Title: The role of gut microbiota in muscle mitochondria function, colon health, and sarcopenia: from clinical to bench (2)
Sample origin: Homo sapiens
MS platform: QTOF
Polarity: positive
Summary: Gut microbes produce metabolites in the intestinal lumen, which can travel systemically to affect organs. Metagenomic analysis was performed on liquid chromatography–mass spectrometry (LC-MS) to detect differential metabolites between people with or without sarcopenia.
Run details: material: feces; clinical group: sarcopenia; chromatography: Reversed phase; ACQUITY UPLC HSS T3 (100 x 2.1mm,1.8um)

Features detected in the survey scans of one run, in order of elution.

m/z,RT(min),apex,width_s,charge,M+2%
295.034,2.32,5.7e2,2,-,-
174.058,2.32,4.6e2,3,-,-
309.999,2.32,4.6e2,2,-,-
311.160,2.32,4.1e2,2,-,-
332.181,2.32,3.9e2,8,-,-
230.099,2.32,3.6e2,2,-,-
86.061,2.32,3.6e2,2,-,-
306.134,2.32,3.5e2,6,-,-
354.187,2.32,3.1e2,8,-,-
265.155,2.33,5.1e2,5,-,-
224.092,2.33,4.4e2,3,-,-
301.175,2.33,4.1e2,4,-,-
280.117,2.33,3.9e2,2,-,-
226.107,2.33,3.8e2,4,-,-
222.112,2.33,3.2e2,5,-,-
367.099,2.34,1.6e3,3,-,-
150.078,2.34,1.6e3,2,-,-
267.170,2.34,1.4e3,3,-,-
345.117,2.34,6.9e2,3,-,-
187.180,2.34,5.3e2,4,-,-
314.161,2.34,5.2e2,3,-,-
268.202,2.34,4.6e2,2,-,-
182.050,2.34,4.1e2,2,-,-
286.176,2.34,3.5e2,2,-,-
100.944,2.34,2.7e2,5,-,-
191.089,2.35,1.4e3,3,-,-
220.096,2.35,9.3e2,3,-,-
390.185,2.35,7.8e2,4,-,-
304.175,2.35,6.2e2,5,-,-
218.138,2.35,5.0e2,3,-,-
164.122,2.35,4.0e2,2,-,-
213.117,2.35,3.6e2,4,-,-
203.139,2.35,3.5e2,3,-,-
357.213,2.36,6.4e2,7,-,-
376.175,2.36,4.9e2,3,-,-
163.117,2.36,4.6e2,2,-,-
232.109,2.36,4.3e2,2,-,-
303.135,2.36,3.9e2,6,-,-
151.092,2.36,3.7e2,2,-,-
234.115,2.37,5.1e2,4,-,-
317.113,2.37,3.0e2,3,-,-
425.191,2.37,7.8e2,4,-,-
227.080,2.37,7.2e2,3,-,-
285.181,2.37,2.6e2,3,-,-
245.152,2.38,1.6e3,3,-,-
130.065,2.38,1.2e3,4,-,-
144.081,2.38,1.2e3,3,-,-
132.081,2.38,1.1e3,3,-,-
133.086,2.38,7.9e2,2,-,-
143.073,2.38,6.7e2,3,-,-
195.160,2.38,6.2e2,4,-,-
170.061,2.38,5.2e2,2,-,-
243.045,2.38,4.6e2,3,-,-
158.083,2.38,3.7e2,3,-,-
217.038,2.38,3.0e2,7,-,-
277.155,2.39,1.1e3,4,-,-
253.153,2.39,9.8e2,3,-,-
118.066,2.39,9.6e2,6,-,-
89.060,2.39,6.5e2,3,-,-
303.064,2.39,5.5e2,3,-,-
181.133,2.39,3.9e2,3,-,-
310.131,2.39,3.3e2,3,-,-
208.155,2.39,3.2e2,2,-,-
72.081,2.40,1.6e3,5,-,-
301.139,2.40,1.2e3,3,-,-
323.121,2.40,1.1e3,3,-,-
332.181,2.40,8.8e2,3,-,-
269.113,2.40,6.1e2,3,-,-
221.090,2.40,5.1e2,3,-,-
294.136,2.40,3.7e2,3,-,-
181.096,2.41,9.7e2,3,-,-
138.092,2.41,9.4e2,3,-,-
185.012,2.41,6.8e2,2,-,-
225.074,2.41,6.8e2,6,-,-
279.169,2.41,2.8e2,2,-,-
185.081,2.41,4.6e2,5,-,-
233.149,2.41,4.3e2,2,-,-
187.107,2.41,4.2e2,3,-,-
401.238,2.41,4.1e2,3,-,-
74.932,2.41,2.9e2,3,-,-
321.146,2.41,2.6e2,8,-,-
139.075,2.42,5.7e2,52,-,-
213.120,2.42,4.8e2,2,-,-
276.134,2.42,4.7e2,6,-,-
194.117,2.42,4.2e2,3,-,-
235.109,2.42,2.8e2,3,-,-
454.229,2.43,1.6e3,3,1,-
281.112,2.43,1.4e3,4,-,-
476.211,2.43,1.4e3,3,1,-
119.073,2.43,5.6e2,3,-,-
299.110,2.43,5.4e2,2,-,-
298.015,2.43,4.7e2,2,-,-
141.007,2.43,4.6e2,3,-,-
91.055,2.43,4.1e2,9,-,-
86.061,2.45,1.4e3,3,-,-
251.089,2.45,1.0e3,4,-,-
213.043,2.45,5.9e2,2,-,-
298.165,2.45,4.6e2,3,-,-
347.125,2.45,4.4e2,2,-,-
216.122,2.45,4.3e2,5,-,-
87.044,2.45,4.1e2,18,-,-
391.205,2.45,4.0e2,14,-,-
392.170,2.45,3.5e2,2,-,-
153.054,2.45,2.7e2,2,-,-
209.128,2.46,1.1e3,4,-,-
253.070,2.46,8.7e2,2,-,-
288.109,2.46,5.0e2,2,-,-
289.212,2.46,3.6e2,4,-,-
324.146,2.46,3.3e2,3,-,-
243.086,2.46,7.2e2,3,-,-
419.189,2.46,3.6e2,2,-,-
253.128,2.46,3.5e2,2,-,-
257.101,2.46,2.5e2,3,-,-
345.130,2.47,1.5e3,3,-,-
144.048,2.47,6.0e2,3,-,-
268.165,2.47,5.3e2,3,-,-
452.159,2.47,4.6e2,2,-,-
190.086,2.47,4.0e2,3,-,-
228.101,2.47,3.6e2,3,-,-
179.070,2.47,3.2e2,4,-,-
232.097,2.48,6.6e2,3,-,-
182.080,2.48,5.4e2,8,-,-
241.106,2.48,3.8e2,11,-,-
343.196,2.48,3.0e2,6,-,-
397.207,2.48,2.6e2,2,-,-
170.154,2.49,1.4e3,3,-,-
336.155,2.49,9.5e2,3,-,-
262.117,2.49,3.4e2,2,-,-
71.049,2.49,2.5e2,4,-,-
295.165,2.50,1.4e3,5,-,-
316.176,2.50,9.9e2,3,-,-
466.160,2.50,5.0e2,2,-,-
296.162,2.50,4.9e2,2,-,-
285.181,2.50,4.8e2,5,-,-
192.138,2.50,3.8e2,6,-,-
143.019,2.50,3.5e2,15,-,-
238.107,2.50,3.3e2,3,-,-
375.187,2.51,5.5e2,2,-,-
197.080,2.51,4.2e2,31,-,-
136.075,2.51,4.0e2,3,-,-
56.966,2.51,3.6e2,18,-,-
325.126,2.51,3.5e2,3,-,-
217.155,2.51,3.3e2,2,-,-
397.169,2.51,7.9e2,3,-,-
218.117,2.51,6.6e2,4,-,-
277.067,2.51,6.5e2,2,-,-
130.108,2.51,3.5e2,11,-,-
81.070,2.52,1.4e3,3,-,-
178.133,2.52,1.3e3,5,-,-
127.076,2.52,9.2e2,6,-,-
174.112,2.52,7.5e2,3,-,-
303.170,2.52,7.0e2,2,-,-
268.118,2.52,5.5e2,5,-,-
311.159,2.52,3.6e2,3,-,-
258.217,2.52,3.5e2,3,-,-
258.018,2.52,3.2e2,2,-,-
294.131,2.53,1.1e3,4,-,-
279.170,2.53,8.4e2,3,-,-
292.154,2.54,1.5e3,4,-,-
196.095,2.54,9.3e2,3,-,-
183.101,2.54,5.1e2,36,-,-
239.090,2.54,4.4e2,24,-,-
160.134,2.55,1.2e3,3,-,-
283.113,2.55,3.0e2,3,-,-
156.978,2.55,2.8e2,5,-,-
71.953,2.56,3.9e2,31,-,-
232.133,2.56,3.8e2,5,-,-
123.081,2.56,3.5e2,4,-,-
120.081,2.56,1.4e3,4,-,-
190.050,2.56,8.6e2,4,-,-
209.079,2.56,6.5e2,48,-,-
314.207,2.56,5.9e2,3,-,-
150.127,2.56,5.2e2,14,-,-
214.122,2.56,4.5e2,5,-,-
330.202,2.56,3.8e2,6,-,-
96.962,2.56,3.0e2,4,-,-
93.070,2.56,2.9e2,7,-,-
200.139,2.57,1.2e3,3,-,-
279.144,2.57,1.2e3,4,-,-
234.133,2.57,1.1e3,3,-,-
313.154,2.57,8.8e2,4,-,-
253.105,2.57,7.7e2,47,-,-
256.117,2.57,5.6e2,2,-,-
199.095,2.57,5.5e2,44,-,-
225.112,2.57,3.4e2,12,-,-
114.067,2.58,5.3e2,4,-,-
155.070,2.58,4.5e2,38,-,-
357.212,2.58,4.0e2,3,-,-
211.059,2.58,3.0e2,3,-,-
326.038,2.59,8.3e2,2,-,-
281.149,2.59,4.9e2,8,-,-
215.090,2.59,3.9e2,8,-,-
292.128,2.59,3.5e2,2,-,-
237.110,2.59,3.3e2,4,-,-
287.196,2.59,3.0e2,2,-,-
239.128,2.59,2.9e2,11,-,-
240.123,2.59,2.9e2,3,-,-
142.976,2.60,1.2e3,134,-,-
176.107,2.60,7.3e2,7,-,-
265.115,2.60,3.7e2,3,-,-
290.103,2.60,2.8e2,2,-,-
316.223,2.61,7.1e2,5,-,-
261.130,2.61,4.4e2,5,-,-
158.118,2.61,4.3e2,4,-,-
85.065,2.61,3.1e2,18,-,-
314.181,2.61,1.1e3,3,-,-
267.168,2.61,1.1e3,3,-,-
211.095,2.61,1.0e3,46,-,-
151.075,2.61,8.3e2,39,-,-
268.166,2.61,7.3e2,2,-,-
255.123,2.61,4.6e2,10,-,-
241.105,2.61,4.4e2,5,-,-
235.095,2.61,3.4e2,5,-,-
126.999,2.61,3.2e2,5,-,-
74.932,2.61,3.2e2,5,-,-
267.133,2.62,9.5e2,7,-,-
190.123,2.62,5.7e2,2,-,-
253.068,2.62,5.6e2,3,-,-
111.080,2.62,3.0e2,6,-,-
239.147,2.62,2.9e2,5,-,-
141.091,2.63,5.5e2,52,-,-
139.039,2.63,4.8e2,2,-,-
179.154,2.63,3.9e2,6,-,-
244.097,2.63,3.6e2,5,-,-
285.144,2.64,1.4e3,3,-,-
200.022,2.64,2.6e2,6,-,-
445.146,2.65,5.6e2,2,-,-
167.070,2.65,4.6e2,18,-,-
358.196,2.65,4.1e2,8,-,-
333.154,2.65,3.8e2,2,-,-
156.979,2.65,3.5e2,7,-,-
89.060,2.66,4.6e2,3,-,-
387.176,2.66,3.7e2,2,-,-
115.955,2.66,3.0e2,10,-,-
257.186,2.66,1.6e3,7,-,-
258.112,2.66,4.2e2,7,-,-
188.070,2.66,3.2e2,5,-,-
344.150,2.67,4.9e2,8,-,-
273.090,2.67,3.0e2,3,-,-
56.966,2.67,2.8e2,6,-,-
162.055,2.68,4.4e2,2,-,-
107.049,2.69,7.4e2,4,-,-
137.060,2.69,6.7e2,13,-,-
393.186,2.69,4.5e2,2,-,-
464.201,2.69,4.3e2,3,-,-
195.101,2.70,8.3e2,30,-,-
136.076,2.70,7.7e2,3,-,-
232.095,2.70,5.0e2,3,-,-
164.038,2.70,3.9e2,2,-,-
272.092,2.70,3.5e2,2,-,-
317.148,2.70,3.1e2,3,-,-
316.175,2.71,5.3e2,5,-,-
329.150,2.71,4.8e2,5,-,-
128.107,2.71,4.0e2,2,-,-
345.118,2.71,3.7e2,2,-,-
145.134,2.71,1.0e3,3,-,-
169.086,2.71,8.3e2,31,-,-
193.084,2.71,6.4e2,50,-,-
159.149,2.71,5.2e2,6,-,-
222.172,2.71,4.7e2,3,-,-
130.109,2.71,4.2e2,5,-,-
271.113,2.71,2.9e2,6,-,-
83.050,2.71,2.8e2,3,-,-
229.154,2.71,2.6e2,2,-,-
153.091,2.72,1.1e3,58,-,-
360.212,2.72,1.0e3,7,-,-
197.118,2.72,7.2e2,38,-,-
359.229,2.72,5.2e2,5,-,-
238.143,2.72,4.8e2,3,-,-
481.224,2.72,4.4e2,3,-,-
179.154,2.72,3.7e2,4,-,-
310.174,2.72,3.5e2,4,-,-
170.129,2.72,3.1e2,2,-,-
259.939,2.72,2.7e2,13,-,-
146.060,2.73,5.3e2,3,-,-
288.191,2.74,8.8e2,5,-,-
444.243,2.74,6.9e2,2,-,-
281.104,2.74,4.9e2,3,-,-
171.101,2.74,4.4e2,26,-,-
241.106,2.74,3.4e2,8,-,-
287.197,2.74,3.2e2,2,-,-
244.133,2.75,1.3e3,4,1,-
407.238,2.75,7.1e2,6,-,-
264.136,2.75,5.6e2,3,-,-
230.117,2.75,4.4e2,14,-,-
340.148,2.75,3.3e2,2,-,-
262.981,2.76,3.8e2,34,-,-
261.126,2.76,2.8e2,3,-,-
180.102,2.76,1.1e3,3,-,-
332.218,2.76,8.3e2,7,-,-
283.114,2.76,5.0e2,5,-,-
223.096,2.76,3.7e2,17,-,-
269.141,2.76,3.2e2,2,-,-
123.081,2.76,3.1e2,5,-,-
334.212,2.77,4.6e2,2,-,-
180.066,2.77,2.6e2,2,-,-
259.165,2.78,1.3e3,3,-,-
281.148,2.78,1.2e3,3,-,-
132.102,2.78,4.1e2,4,-,-
285.129,2.78,3.6e2,4,-,-
180.978,2.80,1.6e3,134,-,-
345.212,2.80,8.0e2,4,-,-
117.070,2.80,6.6e2,4,-,-
329.110,2.80,5.5e2,5,-,-
98.962,2.80,3.6e2,4,-,-
143.073,2.81,7.3e2,4,-,-
117.057,2.81,5.4e2,3,-,-
91.055,2.81,5.2e2,43,-,-
132.081,2.81,4.3e2,4,-,-
136.062,2.81,1.6e3,3,-,-
201.070,2.81,4.6e2,2,-,-
115.054,2.81,3.7e2,3,-,-
246.112,2.81,3.0e2,3,-,-
310.146,2.82,9.1e2,3,-,-
318.201,2.82,6.4e2,3,-,-
293.149,2.82,4.2e2,8,-,-
493.168,2.82,4.0e2,2,-,-
334.139,2.82,3.6e2,3,-,-
272.937,2.83,3.9e2,23,-,-
130.159,2.84,1.6e3,4,-,-
256.191,2.84,9.4e2,5,-,-
146.060,2.84,3.5e2,3,-,-
302.207,2.85,5.6e2,4,-,-
188.071,2.85,5.1e2,11,-,-
314.174,2.85,4.1e2,3,-,-
329.207,2.85,3.7e2,3,-,-
130.064,2.85,3.1e2,7,-,-
266.102,2.85,3.0e2,2,-,-
125.060,2.85,2.6e2,4,-,-
363.162,2.86,1.2e3,3,-,-
358.206,2.86,9.3e2,3,-,-
267.168,2.86,9.2e2,4,-,-
213.113,2.86,6.9e2,25,-,-
247.108,2.86,3.4e2,4,-,-
289.210,2.86,3.3e2,2,-,-
272.128,2.86,3.2e2,5,-,-
95.049,2.86,7.8e2,60,-,-
297.129,2.86,5.7e2,6,-,-
244.118,2.86,5.7e2,2,-,-
286.248,2.87,4.8e2,3,-,-
315.135,2.87,3.4e2,3,-,-
307.175,2.88,1.6e3,3,-,-
425.238,2.88,1.2e3,5,1,-
447.220,2.88,1.1e3,7,-,-
210.112,2.88,8.1e2,3,-,-
260.160,2.88,6.4e2,5,-,-
204.138,2.88,4.1e2,2,-,-
89.060,2.88,3.3e2,2,-,-
199.181,2.89,1.6e3,3,-,-
281.099,2.89,7.2e2,5,-,-
506.191,2.89,6.2e2,3,-,-
167.070,2.89,3.5e2,6,-,-
362.207,2.89,3.3e2,3,-,-
183.111,2.90,9.8e2,4,-,-
104.993,2.90,6.2e2,101,-,-
105.070,2.90,2.8e2,3,-,-
291.172,2.91,1.5e3,4,-,-
233.149,2.91,7.0e2,2,-,-
184.112,2.91,4.2e2,4,-,-
85.065,2.91,3.4e2,5,-,-
525.250,2.91,5.1e2,6,-,-
296.135,2.91,4.7e2,2,-,-
97.065,2.91,4.5e2,51,-,-
77.039,2.91,3.5e2,7,-,-
124.076,2.91,3.4e2,4,-,-
71.050,2.91,3.2e2,4,-,-
269.099,2.91,2.5e2,4,-,-
303.134,2.92,1.4e3,4,1,-
328.222,2.92,6.8e2,8,-,-
234.133,2.92,4.8e2,2,-,-
377.182,2.92,2.6e2,4,-,-
425.192,2.93,1.1e3,4,1,-
217.098,2.93,9.9e2,3,-,-
331.165,2.93,5.9e2,4,-,-
84.045,2.93,5.6e2,2,-,-
286.164,2.93,4.7e2,3,-,-
338.967,2.93,3.4e2,18,-,-
169.078,2.94,1.6e3,3,-,-
295.116,2.94,3.5e2,17,-,-
207.149,2.94,3.3e2,2,-,-
191.155,2.95,1.2e3,7,-,-
269.138,2.95,4.3e2,8,-,-
285.124,2.95,3.7e2,8,-,-
346.197,2.95,7.4e2,6,-,-
274.176,2.95,5.7e2,3,-,-
243.120,2.95,4.2e2,3,-,-
125.059,2.95,2.8e2,6,-,-
231.170,2.96,5.0e2,2,-,-
181.085,2.96,3.8e2,21,-,-
266.175,2.97,4.4e2,2,-,-
193.170,2.97,3.8e2,4,-,-
239.131,2.97,3.8e2,8,-,-
421.199,2.97,3.3e2,2,-,-
130.108,2.98,3.9e2,17,-,-
263.103,2.98,3.4e2,3,-,-
126.999,2.98,3.3e2,17,-,-
155.070,2.98,3.1e2,13,-,-
156.102,2.98,3.1e2,2,-,-
126.022,2.98,3.0e2,3,-,-
138.067,2.99,8.9e2,2,-,-
